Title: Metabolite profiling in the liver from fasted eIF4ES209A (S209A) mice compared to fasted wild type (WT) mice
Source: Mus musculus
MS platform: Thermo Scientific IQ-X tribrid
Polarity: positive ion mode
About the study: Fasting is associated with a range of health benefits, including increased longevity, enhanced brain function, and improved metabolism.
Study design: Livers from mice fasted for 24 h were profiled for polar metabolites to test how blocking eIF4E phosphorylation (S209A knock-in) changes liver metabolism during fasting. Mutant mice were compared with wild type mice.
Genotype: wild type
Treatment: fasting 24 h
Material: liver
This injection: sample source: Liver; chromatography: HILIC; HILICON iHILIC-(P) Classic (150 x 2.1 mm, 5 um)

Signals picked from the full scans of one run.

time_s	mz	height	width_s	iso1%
91	371.280	1.8e5	7	-
91	201.640	1.5e5	12	-
91	201.646	1.1e5	12	-
91	255.195	1.1e5	6	-
91	794.605	1.0e5	12	-
91	253.180	1.0e5	10	-
91	650.391	9.4e4	6	-
91	251.201	8.9e4	7	-
92	277.128	3.5e5	6	-
92	89.731	2.4e5	12	-
92	796.584	2.1e5	13	62
92	195.138	1.4e5	12	-
92	246.170	1.1e5	10	-
92	223.169	8.7e4	9	-
92	766.573	7.4e4	7	-
92	768.590	6.0e4	10	-
94	236.113	3.4e5	6	-
94	279.170	3.2e5	7	-
94	159.065	2.3e5	6	-
94	87.065	1.4e5	12	-
94	213.148	1.3e5	10	-
94	244.154	1.0e5	14	-
94	195.640	1.0e5	12	-
94	225.091	9.2e4	6	-
94	363.290	7.3e4	6	-
94	87.177	5.3e4	9	-
94	89.844	4.0e4	6	-
95	86.952	5.3e5	13	-
95	84.396	5.0e5	12	-
95	778.538	4.9e5	13	51
95	86.953	3.6e5	12	-
95	772.584	3.2e5	12	48
95	770.568	2.5e5	14	53
95	258.206	2.4e5	7	-
95	87.063	2.4e5	12	-
95	189.640	2.3e5	12	-
95	520.257	2.1e5	10	-
95	259.201	2.1e5	6	-
95	638.330	1.9e5	9	-
95	158.154	1.9e5	9	-
95	422.244	1.7e5	7	-
95	189.646	1.7e5	12	-
95	319.169	1.6e5	6	-
95	293.186	1.4e5	7	-
95	123.080	1.4e5	20	-
95	211.133	1.3e5	9	-
95	643.286	1.1e5	7	-
95	189.891	1.0e5	12	-
95	84.508	9.4e4	12	-
95	86.727	8.7e4	9	-
95	195.646	7.8e4	10	-
95	86.729	6.0e4	6	-
95	795.569	6.0e4	9	-
95	195.891	5.4e4	7	-
97	744.554	5.4e5	10	45
97	237.076	5.2e5	6	-
97	774.564	4.6e5	9	52
97	526.314	4.6e5	7	25
97	84.398	3.5e5	9	-
97	184.060	3.4e5	6	-
97	822.564	3.0e5	9	52
97	666.434	2.9e5	7	37
97	772.548	2.4e5	10	51
97	362.236	1.7e5	6	-
97	814.558	1.4e5	6	-
97	84.061	1.2e5	10	-
97	706.538	1.2e5	6	-
97	728.523	1.2e5	9	-
97	242.139	1.2e5	6	-
97	363.218	9.9e4	13	-
97	616.345	9.8e4	7	-
97	288.253	9.7e4	17	-
97	84.063	8.6e4	7	-
97	752.521	8.4e4	10	-
97	585.281	8.3e4	6	-
97	189.897	8.0e4	9	-
97	544.317	8.0e4	9	-
97	197.117	7.5e4	7	-
97	305.186	6.5e4	6	-
97	197.154	6.1e4	7	-
97	544.266	5.8e4	7	-
98	790.559	4.3e5	9	45
98	581.309	3.8e5	7	31
98	798.564	2.5e5	9	50
98	826.594	1.8e5	10	63
98	579.293	1.8e5	7	-
98	565.314	1.6e5	6	-
98	597.304	1.5e5	9	-
98	599.319	1.5e5	6	-
98	852.610	1.4e5	9	63
98	214.180	1.1e5	6	-
98	800.577	1.1e5	9	-
98	796.548	1.0e5	9	-
98	838.559	9.0e4	12	-
98	816.574	9.0e4	6	-
98	839.561	8.6e4	6	-
98	690.469	6.8e4	7	-
98	335.074	6.4e4	6	-
100	350.163	5.4e5	7	-
100	563.265	3.7e5	10	37
100	314.342	2.8e5	6	-
100	497.276	2.7e5	9	-
100	263.142	1.8e5	6	-
100	287.142	1.6e5	9	-
100	678.470	1.5e5	9	35
100	506.242	1.4e5	7	-
100	652.414	1.3e5	12	-
100	536.265	1.2e5	7	-
100	302.207	1.2e5	11	-
100	638.402	1.2e5	9	-
100	478.263	1.1e5	13	-
100	850.595	1.0e5	7	-
100	674.439	9.4e4	9	-
100	316.223	9.3e4	6	-
100	706.502	8.8e4	7	-
100	811.669	8.7e4	6	-
100	115.075	8.7e4	12	-
100	444.347	8.6e4	6	-
100	785.654	6.2e4	10	-
101	230.139	4.9e5	7	-
101	392.186	3.7e5	6	-
101	366.203	3.1e5	10	-
101	313.274	2.7e5	13	-
101	573.303	2.5e5	9	39
101	287.215	2.2e5	6	-
101	512.337	1.8e5	7	-
101	610.372	1.3e5	9	-
101	680.485	1.3e5	7	-
101	731.606	1.2e5	9	-
101	813.684	1.1e5	11	52
101	97.065	8.7e4	12	-
101	870.549	7.9e4	9	-
101	139.112	7.7e4	14	-
101	729.590	7.7e4	6	-
101	506.328	7.3e4	6	-
101	624.388	6.1e4	13	-
101	86.060	4.7e4	13	-
102	120.081	4.1e5	7	-
102	594.377	4.0e5	9	37
102	689.559	3.9e5	7	37
102	622.408	3.1e5	9	33
102	480.405	3.0e5	7	-
102	666.386	2.5e5	9	29
102	564.360	2.4e5	7	-
102	468.405	2.1e5	7	-
102	278.142	1.9e5	6	-
102	385.274	1.7e5	9	-
102	288.192	1.6e5	10	-
102	282.170	1.5e5	6	-
102	648.424	1.3e5	9	-
102	304.285	1.2e5	6	-
102	620.393	1.2e5	7	-
102	636.424	1.1e5	10	-
102	709.458	1.1e5	6	-
102	312.193	1.0e5	16	-
102	332.218	9.9e4	7	-
102	218.085	9.7e4	6	-
102	192.102	9.5e4	7	-
102	662.439	8.9e4	6	-
102	114.066	8.8e4	19	-
102	286.310	8.5e4	7	-
102	490.389	8.2e4	7	-
102	634.408	7.8e4	6	-
102	664.418	6.9e4	10	-
102	169.133	6.8e4	17	-
102	330.204	6.4e4	9	-
102	169.086	5.5e4	9	-
102	316.284	5.0e4	10	-
104	466.389	4.9e5	7	30
104	237.123	4.2e5	4	-
104	608.391	4.2e5	10	32
104	456.405	3.8e5	7	31
104	442.389	3.4e5	7	-
104	325.166	3.4e5	7	-
104	638.439	3.2e5	6	35
104	212.164	2.6e5	7	-
104	675.543	2.1e5	7	-
104	306.173	2.0e5	6	-
104	478.389	1.9e5	6	-
104	230.175	1.8e5	6	-
104	318.181	1.6e5	6	-
104	488.374	1.5e5	6	-
104	606.376	1.3e5	7	-
104	464.314	1.2e5	6	-
104	608.465	1.1e5	7	-
104	524.276	1.0e5	9	-
104	648.394	9.7e4	6	-
104	458.364	8.8e4	10	-
104	538.350	8.3e4	6	-
104	872.563	7.4e4	9	-
104	112.086	6.5e4	10	-
104	190.108	6.3e4	10	-
104	189.113	6.3e4	14	-
104	137.096	5.2e4	14	-
105	476.307	5.5e5	7	18
105	593.334	4.9e5	9	38
105	474.358	4.8e5	9	33
105	440.374	4.5e5	9	35
105	415.233	4.2e5	7	-
105	997.616	4.1e5	10	59
105	538.281	3.1e5	11	30
105	258.279	2.5e5	6	-
105	122.096	2.2e5	6	-
105	468.369	2.2e5	9	39
105	580.433	2.1e5	6	-
105	464.373	2.0e5	6	-
105	72.081	2.0e5	9	-
105	226.144	2.0e5	7	-
105	453.282	1.9e5	11	-
105	433.244	1.7e5	6	-
105	227.128	1.7e5	7	-
105	472.343	1.6e5	9	-
105	438.298	1.4e5	9	-
105	464.387	1.4e5	6	-
105	554.255	1.2e5	11	-
105	158.096	1.0e5	14	-
105	125.071	9.2e4	10	-
105	289.177	7.2e4	17	-
105	116.071	6.8e4	10	-
105	313.176	4.4e4	13	-
107	444.384	2.8e5	7	39
107	554.228	2.7e5	6	-
107	572.370	2.4e5	7	-
107	993.584	2.2e5	7	59
107	438.358	2.1e5	9	-
107	156.138	1.6e5	6	-
107	536.326	1.5e5	7	-
107	590.382	1.4e5	7	-
107	578.418	1.1e5	6	-
107	639.381	1.1e5	6	-
107	235.111	1.0e5	7	-
107	305.178	7.5e4	6	-
107	202.180	7.3e4	10	-
108	371.229	2.8e5	7	-
108	234.133	2.1e5	6	-
108	476.277	1.8e5	7	-
108	399.358	1.2e5	6	-
108	727.387	8.7e4	7	-
110	230.248	4.5e5	6	-
110	131.091	4.3e5	9	-
110	233.149	3.9e5	6	27
110	452.277	3.8e5	9	-
110	177.112	3.6e5	6	-
110	131.094	3.5e5	10	-
110	412.342	3.3e5	9	-
110	219.113	3.2e5	7	-
110	324.846	3.0e5	7	-
110	536.371	2.6e5	7	-
110	436.283	2.3e5	9	-
110	566.323	2.3e5	7	-
110	322.847	2.0e5	6	-
110	142.084	1.8e5	7	-
110	136.084	1.7e5	9	-
110	136.087	1.6e5	9	-
110	327.201	1.6e5	6	-
110	142.087	1.5e5	9	-
110	735.458	1.2e5	6	-
110	326.844	1.0e5	7	-
110	100.085	1.0e5	7	-
110	100.086	9.2e4	7	-
110	105.954	6.5e4	7	-
111	189.123	4.6e5	6	-
111	480.345	3.5e5	12	-
111	282.279	2.9e5	9	-
111	973.625	2.6e5	6	-
111	502.327	2.0e5	10	-
111	131.342	1.3e5	6	-
111	131.345	1.0e5	6	-
112	949.624	4.8e5	7	-
112	283.175	4.2e5	6	-
112	386.327	3.6e5	10	-
112	975.638	2.3e5	6	-
114	493.446	2.1e5	9	-
115	124.337	5.0e5	9	-
115	508.376	4.6e5	9	-
115	112.852	4.5e5	6	-
115	130.087	4.2e5	10	-
115	110.299	3.8e5	7	-
115	130.084	3.7e5	12	-
115	558.261	3.6e5	10	-
115	256.175	2.8e5	6	-
115	371.327	2.6e5	12	-
115	506.360	2.5e5	12	-
115	560.260	2.4e5	9	-
115	112.963	2.3e5	6	-
115	112.854	2.3e5	10	-
115	247.915	2.3e5	7	-
115	128.107	2.0e5	12	-
115	499.260	1.9e5	10	-
115	130.335	1.9e5	6	-
117	124.334	4.6e5	10	-
117	394.295	3.7e5	10	-
117	247.923	2.0e5	9	-
117	110.408	1.7e5	7	-
117	470.384	1.4e5	14	-
117	731.426	1.2e5	12	-
118	977.654	4.4e5	9	53
118	444.369	3.6e5	7	-
118	358.296	2.3e5	7	-
120	267.134	3.3e5	9	-
120	219.134	2.9e5	6	-
120	963.640	2.8e5	7	-
120	492.309	1.9e5	7	-
120	274.176	1.7e5	10	-
121	438.322	2.2e5	6	-
121	219.080	1.9e5	6	-
121	366.264	1.9e5	7	-
121	245.138	1.8e5	4	-
121	240.232	1.8e5	6	-
121	371.230	1.3e5	6	-
121	804.553	1.2e5	22	71
121	560.335	1.0e5	7	-
121	97.076	9.6e4	9	-
123	114.091	3.4e5	28	-
123	175.108	2.4e5	6	-
123	138.091	2.1e5	6	-
123	460.379	2.0e5	15	-
123	322.848	2.0e5	9	-
123	456.332	1.9e5	6	-
123	538.351	1.8e5	9	-
123	144.102	1.8e5	16	-
123	764.522	1.6e5	22	-
123	239.106	1.5e5	7	-
123	531.408	1.2e5	19	-
123	330.246	1.2e5	7	-
123	446.363	1.2e5	13	-
123	326.844	1.1e5	7	-
123	528.330	7.7e4	7	-
123	105.954	6.9e4	33	-
124	263.139	3.9e5	12	16
124	202.107	3.1e5	7	-
124	237.911	2.7e5	12	-
124	83.060	2.3e5	7	-
124	121.966	2.3e5	24	-
124	328.231	1.9e5	6	-
124	86.096	1.5e5	12	-
124	123.964	1.2e5	31	-
124	340.198	9.0e4	6	-
124	210.899	8.7e4	15	-
124	285.290	7.7e4	6	-
124	212.897	7.4e4	13	-
124	318.173	6.8e4	6	-
124	201.123	6.8e4	6	-
124	140.082	5.7e4	10	-
124	332.184	5.0e4	13	-
125	204.069	5.1e5	9	-
125	536.335	4.1e5	9	30
125	446.400	3.8e5	9	29
125	393.224	3.4e5	9	-
125	300.192	2.7e5	10	-
125	330.264	1.8e5	7	-
125	301.119	1.8e5	6	-
125	131.064	1.7e5	6	-
125	534.321	1.6e5	9	-
125	302.306	1.5e5	9	-
125	102.037	1.0e5	9	-
125	176.038	8.7e4	7	-
125	425.240	8.4e4	6	-
125	146.117	7.6e4	13	-
125	174.128	5.8e4	119	-
125	466.317	5.5e4	6	-
125	210.112	4.4e4	15	-
125	481.282	4.1e4	15	-
127	512.335	5.5e5	9	28
127	426.322	5.1e5	7	20
127	412.307	4.6e5	6	25
127	218.139	4.5e5	6	-
127	678.363	4.2e5	9	36
127	427.208	2.7e5	6	-
127	606.349	2.6e5	7	38
127	237.123	2.5e5	7	-
127	205.118	2.4e5	6	-
127	260.161	2.0e5	9	-
127	373.274	1.6e5	7	-
127	74.060	1.6e5	7	-
127	314.181	1.5e5	6	-
127	355.264	1.4e5	6	-
127	246.145	1.1e5	6	-
127	216.063	1.1e5	9	-
127	270.316	1.1e5	10	-
127	228.123	9.4e4	9	-
127	562.279	8.9e4	7	-
127	379.208	8.7e4	7	-
127	340.249	7.4e4	6	-
127	585.270	6.4e4	9	-
127	180.102	6.0e4	19	-
127	122.027	6.0e4	7	-
127	110.060	5.6e4	19	-
127	215.103	5.3e4	7	-
127	462.268	4.5e4	21	-
128	227.176	4.6e5	6	-
128	216.123	4.5e5	6	-
128	85.076	4.1e5	15	-
128	330.203	3.7e5	7	18
128	235.129	3.5e5	6	-
128	203.049	3.1e5	4	-
128	281.107	2.8e5	6	-
128	198.113	2.8e5	6	-
128	275.106	2.8e5	7	-
128	261.144	2.4e5	7	-
